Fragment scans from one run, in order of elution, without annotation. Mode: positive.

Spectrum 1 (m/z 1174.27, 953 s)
795.4693 / 2; 813.3370 / 5; 866.3086 / 25; 883.7083 / 2; 884.3992 / 24; 1027.4130 / 7; 1045.3441 / 100; 1156.4254 / 5

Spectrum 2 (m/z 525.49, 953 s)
180.0296 / 11; 250.9893 / 8; 252.1522 / 4; 276.2024 / 8; 277.1361 / 11; 278.1747 / 6; 306.0768 / 3; 317.1851 / 4; 318.2767 / 3; 398.3624 / 6; 399.1718 / 8; 399.7795 / 4; 408.2397 / 3; 425.4604 / 9; 426.2647 / 9; 434.5236 / 96; 435.2340 / 65; 443.5196 / 3; 488.6947 / 3; 501.7183 / 6; 502.3197 / 17; 503.0246 / 8; 506.4244 / 3; 507.2441 / 3; 510.1393 / 5; 510.8610 / 7; 515.1873 / 83; 515.8615 / 100

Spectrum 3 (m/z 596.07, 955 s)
241.1819 / 12; 241.9221 / 16; 246.0515 / 12; 296.0440 / 13; 311.2622 / 10; 322.1995 / 10; 338.3094 / 59; 339.1351 / 43; 340.4079 / 13; 393.3958 / 30; 394.8965 / 11; 412.4276 / 11; 441.1772 / 26; 477.7008 / 14; 479.1936 / 100; 480.4629 / 21; 483.2437 / 11; 493.3615 / 25; 499.1252 / 20; 508.5953 / 15; 520.7456 / 11; 524.2650 / 17; 531.0690 / 43; 547.0641 / 12; 550.3481 / 10; 560.3100 / 51; 577.4838 / 67; 578.3648 / 25

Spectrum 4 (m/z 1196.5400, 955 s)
483.3074 / 3; 527.3446 / 6; 565.3347 / 7; 624.4033 / 4; 642.3059 / 7; 692.3669 / 31; 693.3237 / 8; 739.2745 / 4; 835.4851 / 3; 878.4744 / 10; 879.4669 / 17; 880.5209 / 4; 906.4619 / 5; 951.5089 / 8; 952.5514 / 3; 967.4868 / 6; 1025.4834 / 4; 1037.5077 / 6; 1038.6339 / 4; 1051.5225 / 4; 1053.5913 / 3; 1068.9315 / 9; 1069.5653 / 100; 1070.5177 / 47; 1152.5444 / 46; 1153.6428 / 26; 1178.5172 / 22; 1179.4905 / 14

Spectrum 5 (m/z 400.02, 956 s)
154.0091 / 52; 200.0359 / 4; 213.0839 / 3; 214.1676 / 3; 224.1546 / 2; 239.2204 / 3; 263.3121 / 5; 287.1698 / 4; 290.9334 / 20; 295.3679 / 20; 295.9830 / 100; 300.2280 / 4; 304.2635 / 5; 311.7119 / 12; 312.9531 / 17; 313.7251 / 2; 316.1671 / 78; 379.2029 / 94; 380.0538 / 13; 384.8011 / 11; 386.4695 / 7; 390.0291 / 23; 390.9953 / 6; 393.8697 / 37

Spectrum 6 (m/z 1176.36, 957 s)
813.2096 / 2; 814.3274 / 4; 866.3209 / 7; 867.3171 / 18; 884.3544 / 11; 885.3491 / 21; 1028.4238 / 5; 1029.4304 / 2; 1045.4213 / 18; 1046.3656 / 100; 1047.3732 / 5; 1157.3118 / 4; 1158.4963 / 2

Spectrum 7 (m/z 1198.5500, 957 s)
527.2844 / 3; 528.4507 / 5; 565.2798 / 5; 566.4263 / 5; 642.3996 / 4; 643.4265 / 4; 692.3335 / 16; 693.3461 / 21; 694.3549 / 4; 836.3561 / 5; 879.4413 / 12; 880.5229 / 15; 881.6119 / 3; 907.4438 / 4; 952.5339 / 6; 968.5354 / 4; 1026.2706 / 5; 1038.4659 / 6; 1069.5663 / 22; 1070.5359 / 100; 1071.5236 / 32; 1072.6041 / 7; 1153.4685 / 64; 1154.5862 / 17; 1155.5728 / 4; 1179.6128 / 29; 1180.6088 / 11; 1181.6654 / 3

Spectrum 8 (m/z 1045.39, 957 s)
413.3524 / 4; 473.1030 / 5; 491.1255 / 3; 555.2814 / 16; 572.1917 / 4; 588.2153 / 7; 605.2516 / 7; 670.1944 / 10; 777.3054 / 15; 783.2478 / 19; 795.3718 / 31; 813.4985 / 4; 820.5677 / 4; 830.5006 / 8; 840.5613 / 4; 848.1931 / 28; 849.3383 / 6; 865.9554 / 19; 866.5836 / 38; 867.3738 / 4; 884.3407 / 6; 956.4810 / 3; 984.4027 / 7; 1001.4078 / 15; 1009.3195 / 6; 1010.1823 / 8; 1027.3651 / 82; 1028.3066 / 100

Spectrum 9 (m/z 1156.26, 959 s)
551.7798 / 2; 555.3127 / 2; 795.3673 / 3; 848.3867 / 22; 866.3429 / 14; 983.4379 / 3; 1009.3008 / 5; 1027.2950 / 100; 1028.5409 / 4

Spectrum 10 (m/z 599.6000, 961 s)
453.7330 / 5; 454.3991 / 2; 520.3322 / 3; 533.8483 / 4; 534.5394 / 100

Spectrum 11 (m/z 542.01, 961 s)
187.2346 / 7; 265.2360 / 8; 280.2609 / 12; 292.8077 / 7; 294.9866 / 8; 296.0539 / 12; 300.0919 / 16; 309.1580 / 12; 310.1267 / 19; 321.0458 / 19; 335.9229 / 17; 344.3644 / 14; 399.3895 / 6; 410.3405 / 7; 436.2220 / 18; 436.9772 / 43; 456.4655 / 15; 458.4042 / 8; 472.3213 / 6; 483.9048 / 22; 503.9419 / 8; 505.4886 / 27; 513.2289 / 33; 520.1299 / 27; 523.1901 / 100; 524.3780 / 62; 525.2013 / 7; 527.2755 / 16

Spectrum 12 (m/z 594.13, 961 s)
176.2083 / 3; 241.1224 / 6; 242.8768 / 3; 336.1051 / 5; 338.1816 / 26; 339.1761 / 3; 346.1682 / 2; 379.0721 / 3; 380.3730 / 2; 392.8940 / 16; 422.2723 / 7; 439.1172 / 2; 448.3637 / 3; 467.3962 / 4; 478.2415 / 100; 492.1699 / 30; 504.2071 / 3; 508.2674 / 3; 523.3525 / 4; 528.8242 / 12; 531.2473 / 2; 550.5780 / 6; 559.0851 / 10; 575.6702 / 5; 576.4528 / 30; 579.0068 / 3; 584.4988 / 4

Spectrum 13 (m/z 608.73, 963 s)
325.6669 / 4; 355.4033 / 4; 362.3571 / 9; 362.9826 / 4; 392.7532 / 8; 454.2392 / 11; 495.8932 / 6; 499.0432 / 7; 500.2283 / 30; 503.2688 / 15; 511.7433 / 4; 518.7197 / 8; 527.9385 / 6; 538.2123 / 6; 543.1622 / 34; 543.8839 / 6; 544.6962 / 10; 549.4539 / 9; 558.2720 / 9; 566.1304 / 6; 568.5729 / 5; 576.9297 / 23; 578.3307 / 4; 585.6791 / 100; 586.6836 / 49; 591.0344 / 10; 598.8678 / 91; 599.7545 / 24

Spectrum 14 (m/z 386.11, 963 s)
128.1641 / 17; 130.0571 / 7; 147.1748 / 3; 154.0613 / 4; 165.0789 / 5; 167.8849 / 8; 210.2671 / 3; 214.0355 / 3; 223.0394 / 4; 224.2250 / 5; 240.2089 / 9; 241.1679 / 5; 251.7871 / 11; 259.2067 / 4; 270.1605 / 10; 282.2203 / 5; 292.2748 / 5; 301.1766 / 5; 324.3405 / 4; 341.1942 / 4; 349.2507 / 5; 350.2622 / 5; 352.2109 / 100; 353.2589 / 18; 354.0396 / 3; 368.1718 / 90; 373.4580 / 14; 378.1334 / 10

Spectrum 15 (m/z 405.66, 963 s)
249.0722 / 3; 250.0394 / 8; 257.8093 / 5; 259.2372 / 3; 263.2090 / 3; 270.7296 / 7; 298.7961 / 15; 311.9197 / 14; 321.3530 / 6; 330.0340 / 2; 384.4549 / 30; 390.4569 / 37; 393.0089 / 4; 393.8335 / 2; 399.1034 / 100; 399.9977 / 5

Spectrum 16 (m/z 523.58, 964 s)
180.1091 / 7; 251.0643 / 6; 276.2385 / 14; 277.2336 / 5; 304.0075 / 3; 316.2043 / 7; 317.2089 / 2; 389.1887 / 3; 398.1505 / 13; 407.1692 / 4; 424.7893 / 11; 433.6680 / 100; 500.6084 / 5; 501.3986 / 8; 509.2325 / 3; 514.3712 / 57

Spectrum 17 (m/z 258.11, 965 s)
88.0720 / 5; 130.0291 / 100; 226.0319 / 13; 240.1114 / 11

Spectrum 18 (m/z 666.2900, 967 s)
223.1615 / 24; 302.3541 / 15; 376.0213 / 37; 394.0151 / 15; 426.1576 / 15; 437.4981 / 45; 478.8721 / 15; 529.5520 / 35; 537.1606 / 32; 539.2327 / 67; 547.9845 / 14; 550.8700 / 21; 564.5883 / 19; 573.3093 / 24; 581.4666 / 15; 583.4531 / 19; 592.0616 / 13; 594.4181 / 31; 596.0688 / 16; 602.2533 / 15; 606.5367 / 65; 607.8489 / 28; 610.0527 / 34; 613.0236 / 21; 630.2593 / 14; 637.0482 / 100; 638.8370 / 12; 657.4668 / 71

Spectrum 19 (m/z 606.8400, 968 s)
460.9855 / 8; 499.1597 / 17; 500.4167 / 4; 510.4836 / 2; 527.4135 / 6; 532.8729 / 3; 541.2112 / 68; 541.9200 / 100; 543.2014 / 14; 544.3090 / 3; 548.8315 / 3; 554.0917 / 5; 557.7555 / 2; 563.4871 / 11; 575.8462 / 10; 576.4498 / 3; 584.9219 / 49; 592.0468 / 6; 595.0500 / 3; 597.6359 / 25; 598.2952 / 14

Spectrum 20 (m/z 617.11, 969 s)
270.2495 / 5; 361.8635 / 5; 374.1927 / 2; 435.3039 / 2; 459.3936 / 10; 471.7332 / 2; 475.1896 / 7; 486.7503 / 2; 518.0971 / 7; 526.5697 / 11; 530.2198 / 17; 543.4275 / 4; 545.6713 / 8; 551.6404 / 17; 552.3236 / 3; 555.0504 / 5; 572.0588 / 23; 573.3037 / 12; 585.6710 / 26; 586.6481 / 12; 589.3048 / 3; 594.5647 / 100; 595.5289 / 7; 598.9263 / 11; 599.7766 / 3; 603.8672 / 5; 607.2908 / 24

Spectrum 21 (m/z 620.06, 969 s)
474.6620 / 13; 475.2857 / 2; 525.4554 / 2; 541.1821 / 4; 541.8013 / 4; 555.3722 / 100; 556.6377 / 5; 557.3259 / 2; 589.9210 / 2; 610.4149 / 3

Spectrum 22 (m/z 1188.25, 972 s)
809.4132 / 3; 827.4760 / 4; 862.4844 / 4; 880.3873 / 18; 898.3826 / 20; 1041.3201 / 7; 1058.1508 / 3; 1058.7980 / 10; 1059.4783 / 100; 1170.4404 / 7; 1171.4596 / 3

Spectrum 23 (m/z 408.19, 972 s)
152.1934 / 6; 207.1253 / 8; 208.1676 / 15; 236.0976 / 2; 261.1048 / 2; 262.2120 / 6; 290.6796 / 2; 292.1943 / 100; 322.2254 / 22; 323.6860 / 3; 324.3596 / 7; 336.1351 / 13; 338.2052 / 46; 339.2477 / 3; 352.1407 / 44; 363.0921 / 4; 368.1330 / 2; 372.3051 / 2; 389.0785 / 3; 390.3615 / 16; 391.2986 / 4; 398.0229 / 6; 398.9384 / 7

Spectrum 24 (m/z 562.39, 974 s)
176.1656 / 12; 241.0711 / 44; 338.1551 / 100; 339.1782 / 3; 394.0705 / 4

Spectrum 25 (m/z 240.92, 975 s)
112.1035 / 4; 128.1566 / 6; 159.0666 / 5; 180.1358 / 100; 185.1809 / 11; 195.2004 / 23; 198.0190 / 6; 217.9277 / 8; 223.0881 / 15; 224.0358 / 11; 228.9057 / 5

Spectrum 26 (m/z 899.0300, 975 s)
319.7194 / 12; 346.3907 / 73; 453.3349 / 11; 562.3036 / 26; 564.4644 / 11; 569.0972 / 39; 587.0753 / 16; 610.3389 / 7; 631.4664 / 9; 711.7882 / 25; 768.6537 / 27; 830.8549 / 100; 853.4559 / 25; 876.5547 / 68; 880.2167 / 93

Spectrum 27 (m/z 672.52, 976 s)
246.1588 / 48; 247.2908 / 5; 413.1619 / 17; 414.2968 / 4; 441.1187 / 100; 442.2782 / 28; 512.3298 / 3; 540.1791 / 22; 541.3188 / 10; 553.9908 / 3

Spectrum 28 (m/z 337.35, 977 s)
127.0373 / 100; 128.0678 / 10; 129.0097 / 37; 130.0591 / 23; 131.1343 / 9; 189.1743 / 3; 190.2252 / 2; 208.1183 / 3; 277.2464 / 12; 311.8226 / 3; 319.1506 / 5

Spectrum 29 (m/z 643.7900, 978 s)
301.9313 / 5; 308.6953 / 3; 350.2591 / 7; 354.1097 / 6; 360.4034 / 2; 369.0920 / 2; 384.4708 / 7; 427.9813 / 3; 433.6799 / 10; 441.4696 / 11; 497.8369 / 5; 514.2727 / 26; 517.7051 / 8; 528.1625 / 7; 537.7955 / 4; 546.5107 / 6; 558.9420 / 3; 578.3332 / 32; 579.5195 / 100; 597.5577 / 4; 598.8375 / 2; 599.4872 / 3; 607.5328 / 7; 625.1620 / 37; 626.7162 / 2; 634.1452 / 11; 635.8769 / 5

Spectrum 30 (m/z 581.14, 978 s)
251.0130 / 6; 368.1280 / 7; 381.3578 / 7; 396.1336 / 7; 408.2903 / 5; 441.2317 / 7; 453.9905 / 10; 454.6603 / 15; 455.4661 / 10; 464.3257 / 12; 471.9380 / 5; 481.7960 / 11; 490.5289 / 48; 491.3060 / 30; 500.0241 / 6; 507.9106 / 8; 516.1877 / 62; 518.0430 / 7; 518.8220 / 5; 523.1237 / 7; 535.7985 / 10; 545.9839 / 7; 550.6884 / 11; 558.1895 / 8; 562.0702 / 17; 562.9462 / 16; 571.5689 / 100; 572.2908 / 6

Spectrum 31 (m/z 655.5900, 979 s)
510.2845 / 10; 510.9438 / 4; 568.8654 / 2; 576.8080 / 4; 577.4666 / 3; 590.7913 / 100; 591.4414 / 34; 592.6710 / 3

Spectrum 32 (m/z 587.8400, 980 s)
312.2077 / 4; 365.2250 / 2; 414.0360 / 2; 486.1894 / 2; 498.0383 / 9; 514.1208 / 15; 523.3407 / 100; 554.0327 / 2; 555.7074 / 4; 563.6124 / 3; 569.0098 / 7; 570.1483 / 20

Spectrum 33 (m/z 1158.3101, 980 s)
796.2852 / 4; 849.2649 / 14; 866.6044 / 2; 867.3269 / 10; 1010.2811 / 8; 1027.6608 / 6; 1028.3442 / 100; 1029.3951 / 13

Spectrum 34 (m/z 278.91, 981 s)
113.0841 / 3; 125.0417 / 6; 133.0915 / 4; 137.1360 / 6; 145.1807 / 15; 149.1568 / 41; 151.1096 / 4; 170.9143 / 3; 179.1859 / 4; 193.1540 / 5; 195.1292 / 6; 197.1646 / 14; 200.8991 / 38; 219.1106 / 100; 220.0699 / 3; 221.1596 / 6; 221.8956 / 9; 223.0241 / 12; 235.2421 / 16; 236.0600 / 22; 237.0425 / 35; 250.7580 / 11; 254.7748 / 7; 255.8132 / 25; 260.1389 / 12; 261.0280 / 30; 269.2227 / 4; 269.9023 / 6

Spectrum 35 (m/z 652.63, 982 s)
245.8856 / 26; 248.2691 / 23; 253.2769 / 23; 290.8445 / 11; 338.2890 / 10; 382.3679 / 20; 384.2576 / 20; 452.4118 / 10; 498.5502 / 19; 516.3907 / 31; 525.3342 / 33; 540.0675 / 16; 548.4655 / 36; 567.5859 / 21; 587.2527 / 12; 593.7280 / 28; 594.3683 / 100; 608.1060 / 48; 608.7534 / 48; 609.6104 / 54; 610.2621 / 72; 616.8215 / 13; 624.2805 / 59; 628.6426 / 50; 634.2073 / 21; 635.0353 / 60; 635.8329 / 35; 637.4128 / 35

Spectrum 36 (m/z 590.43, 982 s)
445.1488 / 15; 445.7902 / 4; 504.1174 / 2; 511.7861 / 7; 512.4331 / 5; 516.7743 / 3; 525.2523 / 25; 525.9099 / 100; 526.9244 / 4; 572.2617 / 2

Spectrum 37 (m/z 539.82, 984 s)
182.2120 / 5; 208.0521 / 6; 223.2704 / 11; 274.0272 / 10; 291.9287 / 35; 293.0399 / 62; 294.0385 / 7; 298.0018 / 6; 302.2697 / 20; 314.1212 / 28; 315.2224 / 36; 316.0947 / 19; 317.1713 / 16; 319.1287 / 8; 320.0493 / 63; 321.0602 / 100; 322.0156 / 10; 341.1646 / 9; 363.7161 / 6; 399.9204 / 4; 427.4440 / 8; 434.3113 / 20; 434.9932 / 43; 435.7328 / 6; 452.4859 / 5; 507.4358 / 13; 521.3726 / 36; 522.3073 / 13

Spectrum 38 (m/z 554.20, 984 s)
314.0974 / 4; 316.1310 / 67; 336.0922 / 6; 450.1226 / 5; 535.5985 / 21; 536.2109 / 100

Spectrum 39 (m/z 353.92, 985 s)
109.0269 / 17; 116.1045 / 22; 127.9488 / 18; 129.0807 / 16; 168.0496 / 5; 207.0082 / 12; 223.9372 / 9; 224.8312 / 10; 227.1953 / 5; 241.1671 / 14; 243.0786 / 5; 248.0336 / 5; 263.9254 / 16; 265.1116 / 7; 268.9131 / 6; 293.0870 / 13; 293.7405 / 11; 294.9736 / 6; 297.9138 / 11; 306.2884 / 10; 320.2204 / 10; 320.9997 / 30; 331.2083 / 17; 334.1655 / 25; 335.0173 / 10; 336.1086 / 100; 337.9806 / 7; 345.3002 / 36

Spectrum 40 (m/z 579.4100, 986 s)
180.2034 / 12; 241.1205 / 23; 336.2043 / 8; 338.2031 / 91; 339.3998 / 20; 393.9819 / 8; 422.1881 / 15; 440.9557 / 9; 445.7278 / 12; 454.5251 / 7; 463.8233 / 11; 481.0701 / 21; 490.1940 / 100; 491.4813 / 7; 505.1755 / 15; 507.9202 / 8; 514.1594 / 63; 514.8827 / 35; 516.0753 / 7; 522.2984 / 7; 526.8878 / 8; 557.8585 / 33; 560.3233 / 40; 561.3344 / 13; 562.4119 / 24; 569.9182 / 16; 570.7601 / 76; 571.4469 / 12

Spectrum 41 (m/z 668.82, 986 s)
316.1819 / 21; 384.6788 / 3; 399.9072 / 3; 420.1201 / 4; 523.0804 / 5; 523.9685 / 81; 541.5419 / 5; 542.1675 / 17; 554.2484 / 2; 581.6442 / 2; 582.3786 / 3; 594.5868 / 2; 595.5897 / 2; 603.8998 / 100; 604.8268 / 9; 608.2779 / 3; 609.9498 / 5; 632.0425 / 2; 650.1266 / 9; 651.2454 / 5; 652.9302 / 3

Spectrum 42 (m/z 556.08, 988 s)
246.2938 / 3; 316.1719 / 29; 317.1463 / 28; 318.2380 / 3; 335.7888 / 3; 337.0356 / 6; 450.2188 / 3; 451.0894 / 6; 527.2675 / 3; 537.1433 / 100; 538.3385 / 13

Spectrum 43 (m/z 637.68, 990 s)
253.1512 / 27; 302.3527 / 67; 343.2374 / 28; 410.2732 / 20; 417.9457 / 49; 444.4513 / 19; 449.3320 / 45; 477.1783 / 21; 478.4512 / 35; 522.1934 / 54; 537.9118 / 19; 539.3000 / 53; 558.6412 / 21; 563.2097 / 73; 564.2550 / 71; 572.8653 / 84; 576.3031 / 37; 580.7239 / 87; 585.2396 / 25; 591.9595 / 52; 592.8234 / 29; 596.4514 / 24; 614.9861 / 25; 619.1805 / 43; 620.1860 / 100; 623.9773 / 69; 628.3267 / 91; 628.9614 / 46

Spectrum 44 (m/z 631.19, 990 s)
356.3210 / 10; 378.2742 / 16; 432.3777 / 8; 441.1386 / 16; 509.5804 / 8; 520.4677 / 8; 527.1169 / 40; 531.9844 / 13; 536.9911 / 11; 545.7099 / 23; 556.9048 / 39; 558.1487 / 12; 559.3093 / 17; 560.6890 / 20; 566.3349 / 100; 567.2218 / 19; 570.9891 / 13; 585.6642 / 14; 586.4321 / 15; 587.0771 / 27; 595.3297 / 15; 601.4311 / 12; 605.1639 / 51; 608.7847 / 20; 612.3190 / 7; 613.6202 / 16; 616.3940 / 8; 620.9979 / 15

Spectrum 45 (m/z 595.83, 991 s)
176.0966 / 19; 242.2464 / 19; 312.3654 / 24; 336.2198 / 12; 340.3764 / 44; 351.9932 / 20; 362.3358 / 10; 376.4206 / 11; 393.7910 / 17; 407.1239 / 9; 441.2965 / 22; 468.0578 / 12; 468.6759 / 12; 472.0315 / 14; 478.2557 / 60; 479.1961 / 88; 480.4341 / 31; 493.2114 / 41; 494.1526 / 10; 522.3232 / 10; 524.2122 / 23; 531.1055 / 14; 538.1415 / 18; 552.1462 / 9; 560.2382 / 100; 561.1677 / 13; 577.2689 / 41; 578.2263 / 59

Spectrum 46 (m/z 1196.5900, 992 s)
483.3394 / 2; 527.2891 / 3; 528.4384 / 3; 565.1707 / 8; 624.3625 / 2; 642.2919 / 4; 692.3497 / 27; 693.4087 / 6; 739.5090 / 3; 835.4526 / 4; 878.5057 / 11; 879.3927 / 12; 880.3605 / 4; 951.4846 / 6; 952.6124 / 3; 967.4185 / 5; 1025.5237 / 3; 1037.4084 / 5; 1038.4006 / 5; 1051.6060 / 3; 1053.6062 / 4; 1068.9763 / 10; 1069.6016 / 100; 1070.5773 / 45; 1152.5514 / 44; 1153.6133 / 20; 1178.5454 / 19; 1179.6636 / 14

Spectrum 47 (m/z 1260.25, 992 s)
863.3517 / 3; 881.2878 / 6; 934.0731 / 3; 935.3301 / 8; 952.2684 / 30; 953.4474 / 19; 969.6541 / 5; 970.4581 / 17; 1096.2333 / 4; 1113.3708 / 36; 1114.3888 / 34; 1130.8572 / 21; 1131.4924 / 100; 1241.9576 / 3; 1242.8027 / 3; 1243.4773 / 6

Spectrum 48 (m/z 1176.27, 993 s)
796.3845 / 3; 814.2755 / 4; 866.3051 / 11; 867.2716 / 23; 884.2908 / 11; 885.2704 / 22; 1028.3241 / 5; 1029.3348 / 3; 1045.7375 / 46; 1046.4396 / 100; 1157.5283 / 4; 1158.5552 / 2

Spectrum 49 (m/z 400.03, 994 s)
154.0880 / 31; 182.0052 / 100; 228.8768 / 2; 264.2693 / 5; 271.8506 / 3; 287.1393 / 3; 289.1138 / 11; 290.9415 / 4; 292.1802 / 3; 295.2361 / 25; 295.9554 / 95; 298.8204 / 4; 301.2904 / 4; 304.7896 / 2; 316.0777 / 90; 338.3734 / 4; 357.7904 / 2; 368.2986 / 6; 378.7868 / 10; 381.6844 / 7; 382.4727 / 2; 385.4437 / 11; 394.1405 / 4

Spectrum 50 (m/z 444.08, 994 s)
198.1862 / 4; 225.2769 / 2; 226.0312 / 14; 316.1284 / 100; 338.7324 / 4; 339.8398 / 12; 400.0402 / 3; 426.2995 / 12

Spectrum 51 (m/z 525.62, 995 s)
180.0529 / 12; 189.0795 / 13; 232.1602 / 21; 271.1431 / 16; 276.1964 / 36; 278.2567 / 25; 292.2061 / 20; 305.0211 / 10; 306.3483 / 20; 318.2395 / 14; 321.1008 / 13; 380.1174 / 18; 425.8580 / 24; 431.1438 / 22; 434.6967 / 97; 435.4518 / 33; 437.2135 / 8; 441.0950 / 12; 443.4028 / 13; 452.1686 / 17; 459.8979 / 11; 468.8064 / 22; 480.2399 / 25; 481.4829 / 11; 502.9396 / 11; 507.3775 / 37; 515.6914 / 100; 516.3672 / 58

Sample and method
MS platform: LTQ Advantage Max spectrometer
Method: LTQ Advantage Max
Run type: standard
Title: Cyanobacteria, secondary metabolites
